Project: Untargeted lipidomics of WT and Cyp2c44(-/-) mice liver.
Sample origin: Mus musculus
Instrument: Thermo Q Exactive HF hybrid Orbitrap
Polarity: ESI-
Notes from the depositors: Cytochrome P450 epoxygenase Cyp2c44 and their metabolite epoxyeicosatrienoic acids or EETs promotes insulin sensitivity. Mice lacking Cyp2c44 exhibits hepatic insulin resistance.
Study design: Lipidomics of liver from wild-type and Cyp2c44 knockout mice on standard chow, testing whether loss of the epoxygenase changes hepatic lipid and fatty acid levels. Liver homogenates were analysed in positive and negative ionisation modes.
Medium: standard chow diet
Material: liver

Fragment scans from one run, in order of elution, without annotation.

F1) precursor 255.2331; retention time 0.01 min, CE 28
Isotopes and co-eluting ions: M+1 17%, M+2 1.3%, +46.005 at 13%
#,Mass,Intensity [%]
1,63.807,1
2,255.233,100

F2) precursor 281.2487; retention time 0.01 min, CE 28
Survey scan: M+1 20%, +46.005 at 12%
#,Mass,Intensity [%]
1,70.311,1
2,214.777,1
3,281.249,100

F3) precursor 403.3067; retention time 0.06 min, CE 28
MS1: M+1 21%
#,Mass,Intensity [%]
1,61.988,59
2,83.960,60
3,85.888,63
4,171.967,60
5,217.168,100
6,238.942,62
7,300.964,58

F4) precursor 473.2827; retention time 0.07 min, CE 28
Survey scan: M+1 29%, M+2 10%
#,Mass,Intensity [%]
1,90.017,1
2,120.876,1
3,120.898,1
4,205.158,2
5,213.134,6
6,298.166,1
7,300.960,2
8,402.284,1
9,473.283,100

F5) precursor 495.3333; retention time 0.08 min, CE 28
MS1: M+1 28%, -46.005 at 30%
#,Mass,Intensity [%]
1,93.705,52
2,120.228,46
3,184.377,53
4,190.651,54
5,217.179,100
6,365.498,57

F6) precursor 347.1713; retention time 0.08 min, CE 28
#,Mass,Intensity [%]
1,57.035,37
2,59.014,35
3,61.988,100
4,99.046,42
5,99.082,36
6,136.021,36
7,137.062,46
8,243.066,41
9,300.973,94

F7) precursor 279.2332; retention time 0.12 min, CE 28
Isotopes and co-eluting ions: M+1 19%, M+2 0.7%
#,Mass,Intensity [%]
1,101.108,1
2,279.233,100

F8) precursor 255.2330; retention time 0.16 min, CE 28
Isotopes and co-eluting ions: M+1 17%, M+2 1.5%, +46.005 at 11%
#,Mass,Intensity [%]
1,63.807,1
2,255.233,100

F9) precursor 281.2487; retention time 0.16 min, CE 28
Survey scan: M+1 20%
#,Mass,Intensity [%]
1,281.249,100
2,281.323,1

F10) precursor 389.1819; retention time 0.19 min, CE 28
#,Mass,Intensity [%]
1,61.988,100
2,68.009,26
3,168.992,26
4,207.818,27
5,217.180,42

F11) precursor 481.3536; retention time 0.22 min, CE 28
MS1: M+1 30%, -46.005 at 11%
#,Mass,Intensity [%]
1,116.121,35
2,121.358,37
3,138.780,36
4,213.275,70
5,213.299,100
6,300.969,71

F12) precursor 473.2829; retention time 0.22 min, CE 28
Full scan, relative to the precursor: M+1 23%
#,Mass,Intensity [%]
1,120.885,1
2,137.011,1
3,205.162,2
4,214.802,4
5,300.948,2
6,300.981,2
7,473.283,100

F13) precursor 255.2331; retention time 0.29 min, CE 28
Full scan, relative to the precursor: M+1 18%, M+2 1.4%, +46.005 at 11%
#,Mass,Intensity [%]
1,63.807,1
2,255.233,100

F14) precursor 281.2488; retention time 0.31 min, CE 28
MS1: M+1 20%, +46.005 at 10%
#,Mass,Intensity [%]
1,214.806,1
2,281.249,100

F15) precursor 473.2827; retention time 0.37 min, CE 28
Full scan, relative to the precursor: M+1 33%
#,Mass,Intensity [%]
1,100.006,2
2,178.827,2
3,275.852,2
4,465.467,2
5,473.283,100

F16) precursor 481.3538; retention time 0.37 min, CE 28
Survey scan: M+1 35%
#,Mass,Intensity [%]
1,55.078,34
2,82.962,31
3,94.121,36
4,171.109,31
5,214.900,100
6,300.959,61
7,370.068,33

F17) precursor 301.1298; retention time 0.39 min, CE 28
#,Mass,Intensity [%]
1,59.014,5
2,255.233,100
3,257.228,5
4,265.181,10
5,283.194,4

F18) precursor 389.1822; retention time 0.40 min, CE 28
#,Mass,Intensity [%]
1,61.988,100
2,83.922,42
3,217.193,50
4,227.055,36
5,300.980,36
6,347.693,40

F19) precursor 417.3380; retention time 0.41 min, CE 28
#,Mass,Intensity [%]
1,56.989,14
2,73.029,26
3,263.053,20
4,265.121,14
5,300.965,21
6,381.315,44
7,399.327,62
8,417.342,100

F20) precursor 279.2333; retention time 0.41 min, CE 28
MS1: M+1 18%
#,Mass,Intensity [%]
1,216.993,1
2,279.233,100

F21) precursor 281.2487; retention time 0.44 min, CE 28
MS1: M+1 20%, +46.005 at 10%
#,Mass,Intensity [%]
1,70.311,1
2,281.249,100

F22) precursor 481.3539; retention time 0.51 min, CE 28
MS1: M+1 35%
#,Mass,Intensity [%]
1,62.086,37
2,63.889,41
3,72.887,35
4,99.046,40
5,300.970,100

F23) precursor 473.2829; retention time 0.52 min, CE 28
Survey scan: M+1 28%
#,Mass,Intensity [%]
1,76.948,2
2,214.753,4
3,214.773,3
4,234.067,2
5,473.283,100

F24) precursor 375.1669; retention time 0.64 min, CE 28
#,Mass,Intensity [%]
1,61.988,72
2,87.009,43
3,99.046,43
4,101.086,33
5,103.921,39
6,214.823,100
7,329.162,83

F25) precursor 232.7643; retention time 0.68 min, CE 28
#,Mass,Intensity [%]
1,132.868,77
2,134.866,100
3,144.959,4
4,214.804,4
5,232.764,41

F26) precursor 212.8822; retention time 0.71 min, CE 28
#,Mass,Intensity [%]
1,68.995,5
2,112.986,20
3,118.895,38
4,151.113,3
5,168.892,6
6,168.990,100
7,169.087,3
8,169.123,4
9,212.882,22

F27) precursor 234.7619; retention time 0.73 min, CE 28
#,Mass,Intensity [%]
1,132.868,19
2,134.866,100
3,136.863,44
4,191.179,4
5,217.223,5
6,234.762,36

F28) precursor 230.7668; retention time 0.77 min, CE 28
#,Mass,Intensity [%]
1,59.014,8
2,132.868,100
3,143.072,3
4,184.951,15
5,217.212,3
6,230.767,20

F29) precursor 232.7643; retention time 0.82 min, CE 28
#,Mass,Intensity [%]
1,99.926,3
2,132.868,71
3,134.866,100
4,157.931,4
5,159.066,3
6,175.942,6
7,186.934,4
8,187.940,5
9,232.764,31

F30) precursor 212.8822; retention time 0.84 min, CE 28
#,Mass,Intensity [%]
1,68.995,4
2,112.986,14
3,118.895,28
4,168.892,4
5,168.990,100
6,169.088,4
7,169.124,4
8,212.882,17

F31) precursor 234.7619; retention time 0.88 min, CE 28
#,Mass,Intensity [%]
1,132.868,16
2,134.866,100
3,136.863,48
4,191.181,4
5,214.975,8
6,234.761,38

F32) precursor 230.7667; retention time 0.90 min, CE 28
#,Mass,Intensity [%]
1,59.014,8
2,87.009,3
3,132.868,100
4,175.942,4
5,181.897,4
6,184.950,15
7,216.161,4
8,216.182,4
9,230.767,20

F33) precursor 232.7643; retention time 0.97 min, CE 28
#,Mass,Intensity [%]
1,99.926,5
2,132.868,74
3,134.866,100
4,157.932,6
5,159.066,4
6,175.941,7
7,176.942,4
8,187.942,9
9,188.943,5
10,232.764,39

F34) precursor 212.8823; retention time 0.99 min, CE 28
#,Mass,Intensity [%]
1,68.995,3
2,112.986,13
3,118.895,25
4,168.892,3
5,168.990,100
6,169.088,5
7,169.123,4
8,212.882,14

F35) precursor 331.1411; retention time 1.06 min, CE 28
#,Mass,Intensity [%]
1,59.014,59
2,87.009,80
3,112.986,99
4,145.051,35
5,213.899,100
6,258.822,60
7,300.950,66
8,300.983,37
9,306.098,38
10,331.139,76

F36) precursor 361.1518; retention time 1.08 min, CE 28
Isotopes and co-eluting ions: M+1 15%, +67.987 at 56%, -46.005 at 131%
#,Mass,Intensity [%]
1,57.035,41
2,61.988,53
3,87.009,64
4,97.066,44
5,99.045,100
6,215.857,68

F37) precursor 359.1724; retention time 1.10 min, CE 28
#,Mass,Intensity [%]
1,57.035,56
2,59.014,99
3,68.995,50
4,87.009,94
5,112.986,100
6,127.990,44
7,313.165,71
8,359.172,96

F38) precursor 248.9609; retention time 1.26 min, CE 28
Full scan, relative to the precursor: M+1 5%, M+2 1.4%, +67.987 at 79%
#,Mass,Intensity [%]
1,112.986,100

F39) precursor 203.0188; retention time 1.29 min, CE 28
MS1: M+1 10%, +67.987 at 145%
#,Mass,Intensity [%]
1,92.026,4
2,135.032,100

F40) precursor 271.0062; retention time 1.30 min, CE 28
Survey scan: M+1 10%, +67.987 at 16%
#,Mass,Intensity [%]
1,59.014,3
2,112.986,3
3,135.032,100
4,203.019,19
5,203.082,6

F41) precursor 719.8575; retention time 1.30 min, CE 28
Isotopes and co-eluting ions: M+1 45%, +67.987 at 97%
#,Mass,Intensity [%]
1,102.957,33
2,112.986,100
3,180.973,13
4,238.932,15
5,248.961,29
6,300.961,9
7,306.919,11
8,316.949,14
9,374.906,7
10,384.935,7

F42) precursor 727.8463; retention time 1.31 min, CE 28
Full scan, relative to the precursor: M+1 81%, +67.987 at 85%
#,Mass,Intensity [%]
1,102.957,22
2,112.986,100
3,113.989,5
4,180.974,13
5,238.932,12
6,248.961,26
7,306.920,10
8,316.950,16
9,374.905,4
10,384.936,5

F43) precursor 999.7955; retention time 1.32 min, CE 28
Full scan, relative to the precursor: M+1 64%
#,Mass,Intensity [%]
1,102.957,21
2,112.986,100
3,180.973,11
4,238.932,18
5,248.960,39
6,300.959,15
7,306.920,13
8,316.949,21
9,374.908,9
10,384.937,12

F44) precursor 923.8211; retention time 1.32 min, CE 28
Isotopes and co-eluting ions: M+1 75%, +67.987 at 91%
#,Mass,Intensity [%]
1,102.957,20
2,112.986,100
3,180.974,15
4,238.931,15
5,248.961,36
6,300.961,13
7,306.918,10
8,316.949,19
9,384.935,11
10,452.925,6

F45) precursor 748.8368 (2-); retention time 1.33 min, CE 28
#,Mass,Intensity [%]
1,104.954,12
2,112.986,100
3,180.973,22
4,238.933,12
5,240.930,8
6,248.961,47
7,306.920,10
8,308.917,6
9,316.949,28
10,384.937,14

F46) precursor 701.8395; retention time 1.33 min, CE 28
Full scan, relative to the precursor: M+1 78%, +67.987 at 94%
#,Mass,Intensity [%]
1,102.957,24
2,112.986,100
3,157.012,13
4,180.973,11
5,225.001,20
6,248.961,27
7,292.988,22
8,300.973,10
9,306.921,10
10,316.948,13

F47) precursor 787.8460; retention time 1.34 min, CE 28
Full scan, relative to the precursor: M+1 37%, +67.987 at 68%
#,Mass,Intensity [%]
1,102.957,24
2,112.986,100
3,170.945,5
4,180.973,13
5,238.933,13
6,248.961,28
7,292.989,5
8,306.920,10
9,316.948,17
10,384.936,8

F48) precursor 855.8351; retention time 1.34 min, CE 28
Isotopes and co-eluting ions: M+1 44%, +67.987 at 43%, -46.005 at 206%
#,Mass,Intensity [%]
1,102.957,19
2,112.986,100
3,180.974,14
4,238.931,10
5,248.960,30
6,300.965,16
7,306.919,12
8,316.949,18
9,384.936,6
10,452.921,6

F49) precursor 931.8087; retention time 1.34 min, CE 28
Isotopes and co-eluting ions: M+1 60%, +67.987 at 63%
#,Mass,Intensity [%]
1,102.957,23
2,112.986,100
3,180.973,14
4,217.240,5
5,238.932,16
6,248.961,45
7,306.919,11
8,316.948,24
9,384.935,11
10,452.925,7

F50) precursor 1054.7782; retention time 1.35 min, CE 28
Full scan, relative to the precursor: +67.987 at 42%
#,Mass,Intensity [%]
1,102.957,15
2,112.986,100
3,180.973,17
4,238.931,15
5,248.960,45
6,300.950,17
7,306.919,11
8,316.948,27
9,384.938,9
10,520.904,6

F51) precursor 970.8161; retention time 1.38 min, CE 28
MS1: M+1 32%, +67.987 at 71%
#,Mass,Intensity [%]
1,112.986,100
2,121.888,4
3,180.973,16
4,248.961,44
5,281.148,4
6,300.962,14
7,316.947,24
8,384.935,12
9,403.376,5
10,452.923,6

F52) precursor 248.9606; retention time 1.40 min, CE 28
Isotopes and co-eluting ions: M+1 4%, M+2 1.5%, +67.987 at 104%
#,Mass,Intensity [%]
1,112.986,100

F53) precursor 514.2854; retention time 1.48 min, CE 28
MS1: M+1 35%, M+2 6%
#,Mass,Intensity [%]
1,57.035,1
2,59.014,1
3,87.009,2
4,97.066,1
5,99.045,1
6,112.986,2
7,143.072,1
8,514.285,100

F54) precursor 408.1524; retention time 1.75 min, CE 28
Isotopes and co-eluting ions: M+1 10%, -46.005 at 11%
#,Mass,Intensity [%]
1,61.988,100
2,158.979,5
3,272.960,4

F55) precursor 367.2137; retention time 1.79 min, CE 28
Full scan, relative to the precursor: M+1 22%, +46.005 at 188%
#,Mass,Intensity [%]
1,57.035,30
2,59.014,15
3,61.988,12
4,83.050,16
5,87.009,10
6,99.045,10
7,109.066,11
8,111.046,10
9,323.224,11
10,367.216,100

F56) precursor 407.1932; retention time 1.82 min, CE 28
#,Mass,Intensity [%]
1,57.035,64
2,59.014,46
3,61.988,100
4,97.066,62
5,371.260,75

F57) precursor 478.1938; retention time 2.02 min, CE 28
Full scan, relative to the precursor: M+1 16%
#,Mass,Intensity [%]
1,61.988,100

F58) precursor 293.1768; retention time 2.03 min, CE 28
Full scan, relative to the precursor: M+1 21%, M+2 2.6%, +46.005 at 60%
#,Mass,Intensity [%]
1,71.013,9
2,192.116,4
3,220.147,30
4,221.155,96
5,222.158,3
6,236.106,100
7,237.109,4
8,249.186,23
9,293.177,44

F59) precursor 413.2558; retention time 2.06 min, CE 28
#,Mass,Intensity [%]
1,57.035,37
2,59.014,69
3,61.988,47
4,73.029,32
5,87.009,48
6,99.925,33
7,112.986,69
8,215.041,43
9,300.975,28
10,413.259,100

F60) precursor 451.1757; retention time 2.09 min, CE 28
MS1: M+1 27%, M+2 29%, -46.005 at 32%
#,Mass,Intensity [%]
1,61.988,100
2,112.986,79
3,175.059,26
4,405.263,42
5,451.172,40

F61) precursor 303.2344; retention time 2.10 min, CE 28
#,Mass,Intensity [%]
1,57.035,7
2,59.014,11
3,87.009,5
4,99.045,5
5,158.979,6
6,239.092,6
7,257.103,10
8,259.243,9
9,300.969,6
10,303.233,100

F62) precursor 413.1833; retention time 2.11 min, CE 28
#,Mass,Intensity [%]
1,57.035,31
2,59.014,100
3,61.988,37
4,68.995,35
5,87.009,56
6,104.971,28
7,112.986,90
8,179.988,30
9,214.812,86
10,300.965,49

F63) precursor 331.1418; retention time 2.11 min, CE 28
#,Mass,Intensity [%]
1,59.014,100
2,87.009,73
3,88.941,54
4,99.045,70
5,112.986,56
6,148.949,54
7,217.264,66
8,269.191,48
9,300.960,53
10,331.139,56

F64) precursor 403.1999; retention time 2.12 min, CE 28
#,Mass,Intensity [%]
1,57.035,59
2,61.988,100
3,87.009,77
4,97.066,54
5,99.045,36
6,112.986,86
7,113.062,33
8,300.970,68
9,357.191,61
10,403.201,66

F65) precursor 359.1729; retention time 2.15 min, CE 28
#,Mass,Intensity [%]
1,59.014,100
2,73.029,44
3,83.049,45
4,87.009,55
5,99.045,50
6,112.986,45
7,300.967,67
8,313.164,55
9,341.214,60
10,359.173,67

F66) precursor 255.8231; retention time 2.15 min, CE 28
#,Mass,Intensity [%]
1,219.846,100
2,255.823,5

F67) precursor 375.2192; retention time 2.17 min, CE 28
#,Mass,Intensity [%]
1,57.035,34
2,61.988,57
3,70.012,28
4,87.009,51
5,99.046,36
6,143.071,51
7,216.912,59
8,300.978,35
9,329.160,60
10,375.218,100

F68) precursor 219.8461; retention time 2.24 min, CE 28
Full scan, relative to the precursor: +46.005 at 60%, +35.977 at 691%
#,Mass,Intensity [%]
1,54.962,1
2,54.964,1
3,129.868,3
4,160.843,3
5,177.902,1
6,183.855,1
7,184.876,1
8,201.835,1
9,217.262,1
10,219.846,100

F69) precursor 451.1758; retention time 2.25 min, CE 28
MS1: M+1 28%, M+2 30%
#,Mass,Intensity [%]
1,57.035,60
2,59.014,40
3,61.988,100
4,65.064,41
5,112.986,35
6,214.055,33
7,214.236,99
8,300.971,71
9,310.788,35
10,405.266,43

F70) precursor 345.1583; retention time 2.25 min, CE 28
#,Mass,Intensity [%]
1,55.931,14
2,57.035,19
3,87.009,25
4,97.066,29
5,99.045,18
6,112.986,20
7,113.061,18
8,214.876,55
9,300.964,37
10,345.155,100

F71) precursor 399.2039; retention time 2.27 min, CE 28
#,Mass,Intensity [%]
1,57.035,47
2,59.014,100
3,68.995,44
4,87.009,56
5,99.926,77
6,100.934,82
7,112.986,93
8,115.921,48
9,300.977,65
10,355.160,54

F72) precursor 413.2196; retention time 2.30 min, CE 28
#,Mass,Intensity [%]
1,57.035,37
2,59.014,100
3,68.995,69
4,80.936,40
5,99.926,50
6,112.986,74
7,116.928,50
8,118.934,35
9,217.272,62
10,300.964,46

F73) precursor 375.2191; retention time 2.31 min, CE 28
#,Mass,Intensity [%]
1,57.035,38
2,59.014,36
3,87.009,35
4,99.045,27
5,99.926,27
6,113.061,30
7,149.866,29
8,300.981,35
9,329.162,33
10,375.218,100

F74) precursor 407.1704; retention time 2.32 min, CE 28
#,Mass,Intensity [%]
1,61.988,24
2,68.995,35
3,112.986,100
4,118.928,8
5,214.164,36
6,300.964,17

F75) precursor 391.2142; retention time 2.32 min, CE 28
#,Mass,Intensity [%]
1,59.014,49
2,61.988,100
3,69.907,42
4,87.009,39
5,138.990,40
6,217.269,62
7,240.834,39
8,255.232,47
9,300.965,57
10,382.414,44

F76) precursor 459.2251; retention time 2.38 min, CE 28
#,Mass,Intensity [%]
1,57.035,86
2,61.988,100
3,68.995,66
4,99.045,50
5,99.926,61
6,100.934,37
7,112.986,97
8,300.956,59
9,332.125,39
10,426.806,39

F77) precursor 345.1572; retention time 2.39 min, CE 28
#,Mass,Intensity [%]
1,57.035,41
2,59.014,52
3,87.009,72
4,97.066,52
5,99.045,59
6,112.986,86
7,113.062,47
8,214.815,100
9,214.837,44
10,300.965,57

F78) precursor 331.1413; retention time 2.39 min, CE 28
#,Mass,Intensity [%]
1,59.014,63
2,87.009,52
3,99.045,64
4,112.986,91
5,128.054,37
6,148.950,43
7,300.959,100
8,315.371,46
9,331.141,44

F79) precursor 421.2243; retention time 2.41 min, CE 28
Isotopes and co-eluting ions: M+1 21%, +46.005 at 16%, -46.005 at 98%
#,Mass,Intensity [%]
1,57.035,31
2,61.988,100
3,68.995,49
4,86.978,33
5,96.932,32
6,112.986,71
7,196.081,33
8,215.071,43
9,215.091,75
10,262.135,33

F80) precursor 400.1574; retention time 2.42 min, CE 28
#,Mass,Intensity [%]
1,61.988,24
2,99.926,100
3,100.934,74
4,112.986,32
5,115.921,31
6,116.929,37
7,120.898,22
8,124.008,34
9,144.923,26
10,355.159,50

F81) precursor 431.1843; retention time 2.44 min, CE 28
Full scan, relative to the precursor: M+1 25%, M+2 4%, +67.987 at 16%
#,Mass,Intensity [%]
1,57.035,49
2,59.014,44
3,61.988,83
4,87.009,47
5,112.986,58
6,158.978,34
7,243.197,33
8,300.967,49
9,385.182,45
10,431.182,100

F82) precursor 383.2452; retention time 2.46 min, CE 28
#,Mass,Intensity [%]
1,57.035,41
2,59.014,63
3,99.926,39
4,112.986,29
5,116.929,42
6,213.938,42
7,213.962,62
8,300.949,28
9,323.225,54
10,383.242,100

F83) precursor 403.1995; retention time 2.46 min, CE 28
#,Mass,Intensity [%]
1,57.035,57
2,59.014,70
3,61.988,54
4,87.009,51
5,97.066,68
6,99.926,47
7,112.986,100
8,216.938,47
9,357.193,55
10,403.198,62

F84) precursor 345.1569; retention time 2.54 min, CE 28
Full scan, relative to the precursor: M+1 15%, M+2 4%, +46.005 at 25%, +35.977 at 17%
#,Mass,Intensity [%]
1,59.014,36
2,61.989,25
3,87.009,70
4,97.066,32
5,99.045,29
6,113.061,42
7,143.071,34
8,275.132,28
9,300.952,32
10,345.156,100

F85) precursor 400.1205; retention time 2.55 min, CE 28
#,Mass,Intensity [%]
1,99.926,100
2,100.934,76
3,112.986,25
4,115.921,40
5,116.929,18
6,144.924,31
7,217.275,15
8,300.963,15
9,355.117,41
10,355.164,17

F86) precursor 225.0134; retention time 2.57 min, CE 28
#,Mass,Intensity [%]
1,68.995,31
2,112.986,100
3,137.097,9
4,163.076,3
5,179.058,3
6,181.124,4
7,181.160,6
8,207.103,8

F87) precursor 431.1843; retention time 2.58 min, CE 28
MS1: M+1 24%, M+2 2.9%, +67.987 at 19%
#,Mass,Intensity [%]
1,57.035,27
2,61.988,32
3,112.986,43
4,158.978,26
5,213.778,49
6,243.195,35
7,300.974,26
8,385.179,27
9,385.296,19
10,431.181,100

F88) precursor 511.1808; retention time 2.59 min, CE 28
#,Mass,Intensity [%]
1,57.035,7
2,61.988,20
3,68.995,40
4,100.934,6
5,112.986,100
6,244.095,7
7,300.960,10

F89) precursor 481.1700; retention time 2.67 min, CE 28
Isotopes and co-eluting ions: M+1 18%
#,Mass,Intensity [%]
1,59.014,6
2,61.988,9
3,68.995,47
4,96.960,5
5,112.986,100
6,120.899,5
7,300.965,9

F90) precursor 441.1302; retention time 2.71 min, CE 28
#,Mass,Intensity [%]
1,59.014,12
2,68.995,38
3,73.029,5
4,99.926,6
5,112.986,100
6,213.150,5
7,216.171,6
8,216.192,7
9,300.959,5
10,381.265,5

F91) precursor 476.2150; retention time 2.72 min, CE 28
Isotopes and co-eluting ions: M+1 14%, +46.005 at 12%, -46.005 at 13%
#,Mass,Intensity [%]
1,61.988,100
2,63.907,6
3,68.995,9
4,93.044,5
5,112.986,16
6,121.860,6
7,134.069,5
8,158.977,6
9,196.174,6
10,401.957,5

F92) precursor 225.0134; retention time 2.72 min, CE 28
#,Mass,Intensity [%]
1,57.035,3
2,68.995,28
3,71.049,3
4,87.009,4
5,112.986,100
6,137.097,7
7,181.087,3
8,181.124,5
9,181.160,8
10,207.103,6

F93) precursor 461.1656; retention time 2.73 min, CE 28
#,Mass,Intensity [%]
1,61.988,35
2,99.926,73
3,100.934,100
4,112.986,64
5,115.921,40
6,116.929,61
7,300.955,33
8,425.143,40
9,443.151,37
10,461.164,58

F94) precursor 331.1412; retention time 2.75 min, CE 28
#,Mass,Intensity [%]
1,57.034,40
2,59.014,41
3,87.009,78
4,97.066,33
5,99.045,77
6,112.986,48
7,190.842,33
8,217.159,100
9,300.967,70
10,331.139,68

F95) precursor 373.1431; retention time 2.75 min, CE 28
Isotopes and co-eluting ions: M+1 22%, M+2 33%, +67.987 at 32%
#,Mass,Intensity [%]
1,57.035,35
2,61.988,35
3,87.009,31
4,112.986,53
5,121.066,52
6,162.069,47
7,215.109,62
8,247.171,58
9,300.962,43
10,373.145,100

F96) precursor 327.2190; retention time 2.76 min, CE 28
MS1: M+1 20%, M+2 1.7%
#,Mass,Intensity [%]
1,59.014,37
2,165.129,34
3,167.108,38
4,171.103,44
5,209.119,78
6,269.213,50
7,281.249,40
8,283.244,45
9,291.198,100
10,327.223,61

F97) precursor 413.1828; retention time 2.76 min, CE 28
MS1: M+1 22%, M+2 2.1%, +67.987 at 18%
#,Mass,Intensity [%]
1,59.014,62
2,83.050,100
3,95.051,40
4,99.926,70
5,100.934,76
6,111.082,44
7,112.986,78
8,115.921,67
9,116.929,71
10,300.975,42

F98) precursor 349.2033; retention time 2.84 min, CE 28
#,Mass,Intensity [%]
1,59.014,25
2,61.988,33
3,109.066,32
4,111.045,72
5,112.986,30
6,116.928,37
7,139.979,24
8,153.055,45
9,286.259,24
10,349.199,100

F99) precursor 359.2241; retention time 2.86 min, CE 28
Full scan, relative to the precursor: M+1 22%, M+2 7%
#,Mass,Intensity [%]
1,57.035,19
2,59.014,29
3,69.034,11
4,87.008,12
5,100.934,12
6,112.986,14
7,129.976,11
8,161.134,10
9,341.211,24
10,359.221,100

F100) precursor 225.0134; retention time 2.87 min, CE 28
#,Mass,Intensity [%]
1,68.995,26
2,71.050,3
3,87.009,4
4,112.986,100
5,137.098,6
6,179.057,4
7,181.124,3
8,207.103,4
